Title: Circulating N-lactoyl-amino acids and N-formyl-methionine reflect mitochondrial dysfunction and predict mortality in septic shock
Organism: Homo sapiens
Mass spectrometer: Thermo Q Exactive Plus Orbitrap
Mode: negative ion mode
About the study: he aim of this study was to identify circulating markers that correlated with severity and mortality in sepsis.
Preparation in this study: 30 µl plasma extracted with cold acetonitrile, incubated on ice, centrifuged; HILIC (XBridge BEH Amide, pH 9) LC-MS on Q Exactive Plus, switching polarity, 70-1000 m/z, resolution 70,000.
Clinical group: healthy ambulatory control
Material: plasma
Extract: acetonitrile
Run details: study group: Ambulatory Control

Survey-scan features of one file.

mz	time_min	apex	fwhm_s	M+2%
88.012	5.12	2.9e5	12	-
216.099	5.12	2.6e5	5	-
110.045	5.12	2.5e5	10	-
217.021	5.12	2.5e5	8	-
237.092	5.12	2.1e5	14	-
249.062	5.12	2.1e5	6	-
84.009	5.12	1.2e5	16	-
196.073	5.14	7.7e5	6	-
221.042	5.14	5.1e5	14	-
215.136	5.14	4.8e5	14	-
142.020	5.14	4.2e5	34	-
311.110	5.14	4.1e5	6	-
112.986	5.14	4.0e5	10	-
77.016	5.14	3.3e5	13	-
89.052	5.14	3.1e5	10	-
178.979	5.14	3.1e5	10	-
261.059	5.14	3.1e5	12	-
217.019	5.14	2.9e5	14	-
225.055	5.14	2.9e5	15	-
221.161	5.14	2.8e5	14	-
92.032	5.14	2.6e5	10	-
317.130	5.14	2.5e5	6	-
113.065	5.14	1.9e5	8	-
92.064	5.14	1.8e5	10	-
215.010	5.14	1.8e5	47	-
394.135	5.14	1.8e5	9	-
223.039	5.14	1.7e5	14	-
327.101	5.14	1.7e5	10	-
217.135	5.14	1.5e5	15	-
119.078	5.14	1.4e5	12	-
114.992	5.14	1.2e5	6	-
193.035	5.14	1.2e5	14	-
171.027	5.14	1.2e5	10	-
89.034	5.14	1.0e5	7	-
217.015	5.14	9.3e4	13	-
185.062	5.14	8.6e4	8	-
218.040	5.14	7.9e4	12	-
115.040	5.16	7.2e5	13	-
244.094	5.16	6.3e5	12	-
102.046	5.16	5.6e5	9	-
553.189	5.16	5.4e5	15	-
231.082	5.16	4.4e5	12	-
99.045	5.16	4.2e5	12	-
266.140	5.16	4.2e5	7	-
214.931	5.16	3.9e5	13	-
171.066	5.16	3.9e5	7	-
156.027	5.16	3.8e5	13	-
275.108	5.16	3.2e5	13	-
117.033	5.16	2.8e5	10	-
190.054	5.16	2.4e5	5	-
321.080	5.16	2.2e5	13	-
128.005	5.16	2.2e5	10	-
183.061	5.16	2.2e5	14	-
329.109	5.16	2.1e5	8	-
567.317	5.16	1.9e5	8	-
182.057	5.16	1.9e5	8	-
91.059	5.16	1.9e5	9	-
88.041	5.16	1.9e5	5	-
202.120	5.16	1.4e5	6	-
451.220	5.16	1.4e5	6	-
107.042	5.16	1.1e5	12	-
122.045	5.18	6.8e5	12	-
153.017	5.18	6.4e5	12	-
117.019	5.18	6.4e5	9	-
76.040	5.18	6.3e5	12	-
225.062	5.18	5.9e5	12	-
107.035	5.18	3.6e5	12	-
364.136	5.18	3.6e5	7	-
112.017	5.18	3.5e5	12	-
81.035	5.18	3.5e5	12	-
159.077	5.18	3.5e5	6	-
94.039	5.18	2.8e5	10	-
104.062	5.18	2.4e5	12	-
120.045	5.18	2.2e5	12	-
153.059	5.18	2.0e5	10	-
71.034	5.18	1.9e5	12	-
91.004	5.18	1.8e5	12	-
86.052	5.18	1.8e5	12	-
207.051	5.18	1.8e5	8	-
70.994	5.18	1.8e5	10	-
169.070	5.18	1.8e5	13	-
99.028	5.18	1.6e5	6	-
201.038	5.18	1.5e5	12	-
151.059	5.18	1.4e5	7	-
234.062	5.18	1.2e5	8	-
109.041	5.18	1.1e5	21	-
565.302	5.18	7.9e4	5	-
282.084	5.20	4.7e5	7	-
127.001	5.20	4.0e5	13	-
324.073	5.20	4.0e5	6	-
120.057	5.20	3.8e5	12	-
321.113	5.20	3.8e5	9	-
547.168	5.20	3.6e5	14	-
439.161	5.20	2.9e5	5	-
271.067	5.20	2.9e5	12	-
370.156	5.20	2.6e5	10	-
152.056	5.20	2.5e5	9	-
111.009	5.20	2.0e5	20	-
217.041	5.20	1.8e5	15	-
171.041	5.20	1.8e5	8	-
401.076	5.20	1.5e5	12	-
205.052	5.20	1.5e5	13	-
277.087	5.20	1.4e5	12	-
313.105	5.20	1.3e5	7	-
122.025	5.20	1.3e5	55	-
381.150	5.20	1.2e5	10	-
453.177	5.20	9.6e4	7	-
328.985	5.20	9.4e4	13	-
558.211	5.20	9.2e4	7	-
227.087	5.22	7.6e5	13	-
378.150	5.22	7.1e5	15	-
315.093	5.22	6.7e5	11	-
215.044	5.22	6.3e5	7	-
282.119	5.22	5.8e5	5	-
135.035	5.22	4.6e5	7	-
259.077	5.22	4.3e5	14	-
559.209	5.22	3.4e5	13	-
135.082	5.22	3.2e5	9	-
215.068	5.22	3.1e5	7	-
133.014	5.22	2.9e5	16	-
162.041	5.22	2.4e5	6	-
288.140	5.22	2.3e5	5	-
181.029	5.22	2.3e5	5	-
371.126	5.22	2.2e5	13	-
407.096	5.22	2.1e5	12	-
204.051	5.22	1.9e5	13	-
267.079	5.22	1.9e5	12	-
495.224	5.22	1.8e5	5	-
552.192	5.22	1.7e5	14	-
546.172	5.22	1.4e5	7	-
166.993	5.22	9.1e4	9	-
159.030	5.22	8.5e4	20	-
348.140	5.24	6.2e5	6	-
125.018	5.24	4.6e5	6	-
193.072	5.24	2.3e5	9	-
267.110	5.25	5.2e5	4	-
271.006	5.25	4.8e5	4	-
353.105	5.25	3.1e5	4	-
168.981	5.25	3.1e5	6	-
464.208	5.25	2.7e5	4	-
353.009	5.25	2.7e5	5	-
117.929	5.25	1.8e5	14	-
275.054	5.25	1.7e5	6	-
195.051	5.25	9.1e4	10	-
114.934	5.25	7.9e4	7	-
347.085	5.27	7.8e5	6	-
96.021	5.27	6.8e5	5	-
145.014	5.27	6.1e5	5	-
124.015	5.27	5.5e5	6	-
160.089	5.27	4.6e5	5	-
446.153	5.27	4.5e5	4	-
200.986	5.27	3.6e5	5	-
737.052	5.27	3.6e5	5	-
245.043	5.27	3.4e5	4	-
96.960	5.27	3.1e5	7	-
278.981	5.27	3.0e5	6	-
452.173	5.27	2.7e5	4	-
112.999	5.27	2.3e5	7	-
372.042	5.27	2.2e5	6	-
285.002	5.27	2.1e5	5	-
87.020	5.27	2.1e5	7	-
174.041	5.27	2.1e5	11	-
256.094	5.27	1.8e5	5	-
314.102	5.27	1.4e5	5	-
140.030	5.27	1.2e5	5	-
199.011	5.27	1.2e5	5	-
199.007	5.27	1.2e5	5	-
172.025	5.27	1.2e5	6	-
292.036	5.27	1.1e5	5	-
159.041	5.27	1.1e5	5	-
140.010	5.27	1.1e5	5	-
225.088	5.27	8.7e4	8	-
207.062	5.27	7.4e4	7	-
562.052	5.27	7.3e4	5	-
314.018	5.27	7.1e4	5	-
230.017	5.27	6.1e4	6	-
547.042	5.29	7.6e5	6	-
266.946	5.29	5.4e5	6	-
334.042	5.29	4.2e5	4	-
209.067	5.29	3.9e5	6	-
331.054	5.29	3.8e5	6	-
211.028	5.29	2.6e5	10	-
122.000	5.29	2.1e5	5	-
359.048	5.29	1.9e5	5	-
334.845	5.29	1.7e5	5	-
187.098	5.29	1.1e5	6	-
333.069	5.31	4.8e5	5	-
239.004	5.31	3.2e5	5	-
353.090	5.31	3.2e5	5	-
134.895	5.31	3.2e5	6	-
419.067	5.31	1.8e5	5	-
239.056	5.31	1.3e5	5	-
425.088	5.31	9.2e4	5	-
293.114	5.31	9.1e4	5	-
509.163	5.31	8.2e4	5	-
356.024	5.31	7.7e4	5	-
157.087	5.31	6.7e4	12	-
157.051	5.31	5.7e4	9	-
132.021	5.31	4.0e4	9	-
189.003	5.33	4.8e5	8	-
328.104	5.33	4.2e5	6	-
278.057	5.33	3.2e5	5	-
147.030	5.33	3.1e5	26	-
373.006	5.33	2.6e5	7	-
226.977	5.33	9.9e4	6	-
283.030	5.33	5.9e4	5	-
130.041	5.33	3.7e4	10	-
315.094	5.35	5.1e5	5	-
337.095	5.35	3.7e5	4	-
160.062	5.35	3.7e5	5	-
157.062	5.35	3.0e5	6	-
117.019	5.35	3.0e5	6	-
321.114	5.35	2.8e5	5	-
293.069	5.35	2.6e5	5	-
264.998	5.35	1.1e5	4	-
253.093	5.35	9.4e4	10	-
172.958	5.35	6.0e4	6	-
96.970	5.35	5.1e4	9	-
138.020	5.35	5.0e4	13	-
145.051	5.35	3.0e4	5	-
158.988	5.38	7.3e5	9	-
379.146	5.38	4.1e5	5	-
335.129	5.38	4.1e5	7	-
88.041	5.38	3.3e5	6	-
220.887	5.38	9.9e4	6	-
123.009	5.38	8.1e4	21	-
115.051	5.38	6.3e4	6	-
236.861	5.40	3.4e5	4	-
141.067	5.40	2.0e5	5	-
334.839	5.40	1.6e5	4	-
146.082	5.40	1.4e5	7	-
264.073	5.40	1.0e5	6	-
199.171	5.40	6.2e4	11	-
492.837	5.40	5.1e4	5	-
252.893	5.42	3.2e5	8	-
448.847	5.42	1.1e5	19	-
247.023	5.42	7.1e4	6	-
72.970	5.42	5.1e4	6	-
181.072	5.44	6.2e5	6	-
85.030	5.44	5.3e5	8	-
238.093	5.44	3.8e5	7	-
269.088	5.44	1.5e5	5	-
283.054	5.44	1.4e5	5	-
233.007	5.44	1.4e5	12	-
172.001	5.44	1.1e5	5	-
441.052	5.44	7.9e4	6	-
127.051	5.44	7.7e4	6	-
265.075	5.44	7.2e4	5	-
254.891	5.44	7.1e4	5	-
259.130	5.44	6.6e4	5	-
91.049	5.46	7.3e5	10	-
156.982	5.46	6.1e5	7	-
337.054	5.46	5.9e5	6	-
132.946	5.46	5.3e5	14	-
336.971	5.46	5.2e5	12	-
238.994	5.46	4.3e5	8	-
187.001	5.46	4.2e5	7	-
343.074	5.46	3.8e5	5	-
157.012	5.46	3.5e5	8	-
289.033	5.46	3.4e5	5	-
190.011	5.46	2.9e5	7	-
156.979	5.46	2.5e5	14	-
200.033	5.46	2.4e5	6	-
277.033	5.46	2.2e5	6	-
134.944	5.46	2.1e5	6	-
168.991	5.46	1.6e5	5	-
435.031	5.46	1.4e5	7	-
217.012	5.46	1.2e5	7	-
214.049	5.46	1.2e5	12	-
534.884	5.46	9.0e4	8	-
644.800	5.46	8.7e4	14	-
212.033	5.46	8.2e4	11	-
490.857	5.48	5.8e5	16	-
784.788	5.48	4.7e5	9	49
550.878	5.48	4.2e5	13	37
338.929	5.48	3.6e5	10	-
434.948	5.48	3.6e5	8	-
604.866	5.48	3.2e5	12	44
132.067	5.48	2.9e5	9	-
648.854	5.48	2.8e5	13	-
143.970	5.48	2.5e5	13	-
552.896	5.48	2.2e5	7	-
746.853	5.48	2.2e5	7	-
237.953	5.48	2.1e5	10	-
492.855	5.48	2.1e5	8	-
882.765	5.48	1.9e5	6	-
240.952	5.48	1.6e5	6	-
532.925	5.48	1.5e5	6	-
337.928	5.48	1.5e5	10	-
650.852	5.48	1.4e5	12	-
230.043	5.48	1.3e5	9	-
294.960	5.48	1.1e5	6	-
412.908	5.48	9.9e4	12	-
338.969	5.48	9.8e4	9	-
328.900	5.48	9.3e4	12	-
742.777	5.48	9.2e4	13	-
436.947	5.48	9.1e4	5	-
840.754	5.48	6.9e4	8	-
356.923	5.48	6.5e4	10	-
335.930	5.49	6.3e5	9	-
108.013	5.49	5.8e5	6	-
452.902	5.49	5.4e5	13	30
744.853	5.49	4.8e5	8	-
97.977	5.49	4.3e5	10	-
205.989	5.49	4.1e5	6	-
356.940	5.49	3.6e5	10	-
454.919	5.49	3.6e5	10	-
354.925	5.49	3.1e5	12	-
433.907	5.49	3.0e5	9	-
116.978	5.49	2.7e5	18	-
256.947	5.49	2.6e5	16	-
436.906	5.49	2.3e5	10	-
160.993	5.49	2.3e5	13	-
842.830	5.49	1.6e5	7	-
214.956	5.49	1.4e5	16	-
531.883	5.49	1.2e5	7	-
650.875	5.49	1.2e5	5	-
690.810	5.49	9.9e4	10	-
510.885	5.49	9.9e4	9	-
285.086	5.49	8.9e4	5	-
199.038	5.49	8.6e4	12	-
435.905	5.49	8.5e4	9	-
258.964	5.49	6.8e4	9	-
982.733	5.49	6.0e4	5	-
228.028	5.51	6.1e5	7	-
675.903	5.51	2.9e5	7	-
579.925	5.51	2.1e5	6	-
715.838	5.51	1.6e5	6	-
187.109	5.51	1.6e5	8	-
88.014	5.51	1.5e5	6	-
680.912	5.51	1.2e5	6	-
677.902	5.51	1.2e5	6	-
257.055	5.51	1.1e5	6	-
238.026	5.51	1.0e5	5	-
617.860	5.51	1.0e5	7	-
293.919	5.51	1.0e5	15	-
481.928	5.51	8.6e4	6	-
340.927	5.51	8.3e4	8	-
980.742	5.51	7.1e4	8	-
171.006	5.51	6.8e4	14	-
158.923	5.51	6.1e4	8	-
173.054	5.53	7.6e5	8	-
417.018	5.53	7.0e5	6	-
577.925	5.53	6.8e5	7	-
172.012	5.53	6.6e5	6	-
342.971	5.53	5.9e5	7	-
316.031	5.53	5.5e5	6	-
440.948	5.53	5.5e5	7	-
170.043	5.53	5.5e5	8	-
511.985	5.53	5.2e5	6	-
169.002	5.53	4.6e5	6	-
339.961	5.53	4.6e5	6	-
514.995	5.53	4.0e5	6	-
319.041	5.53	3.8e5	6	-
410.998	5.53	3.7e5	6	-
678.912	5.53	3.6e5	7	-
175.012	5.53	3.5e5	7	-
437.938	5.53	3.5e5	7	-
191.007	5.53	3.4e5	7	-
92.048	5.53	3.0e5	6	-
609.963	5.53	2.9e5	6	-
88.043	5.53	2.8e5	6	-
170.033	5.53	2.8e5	7	-
289.003	5.53	2.6e5	6	-
538.925	5.53	2.5e5	7	-
285.993	5.53	2.5e5	6	-
326.940	5.53	2.5e5	7	-
172.002	5.53	2.4e5	8	-
147.017	5.53	2.4e5	7	-
508.975	5.53	2.3e5	6	-
718.848	5.53	1.9e5	7	-
612.972	5.53	1.9e5	6	-
776.890	5.53	1.9e5	5	-
535.915	5.53	1.9e5	6	-
513.983	5.53	1.7e5	6	-
424.917	5.53	1.7e5	7	-
244.994	5.53	1.6e5	6	-
313.021	5.53	1.6e5	6	-
620.871	5.53	1.6e5	7	-
144.007	5.53	1.6e5	7	-
241.984	5.53	1.5e5	6	-
344.969	5.53	1.5e5	6	-
260.065	5.53	1.4e5	6	-
190.025	5.53	1.4e5	6	-
421.907	5.53	1.4e5	6	-
816.824	5.53	1.3e5	5	-
484.938	5.53	1.2e5	7	-
369.007	5.53	1.0e5	6	-
717.838	5.53	9.6e4	5	-
122.960	5.53	9.3e4	9	-
139.000	5.53	9.2e4	18	-
367.966	5.53	9.2e4	5	-
486.955	5.53	9.1e4	6	-
519.884	5.53	8.3e4	7	-
375.009	5.53	7.3e4	9	-
113.000	5.53	6.5e4	9	-
129.092	5.53	5.7e4	26	-
383.951	5.53	4.6e4	6	-
219.038	5.55	2.8e5	7	-
187.997	5.55	2.3e5	7	-
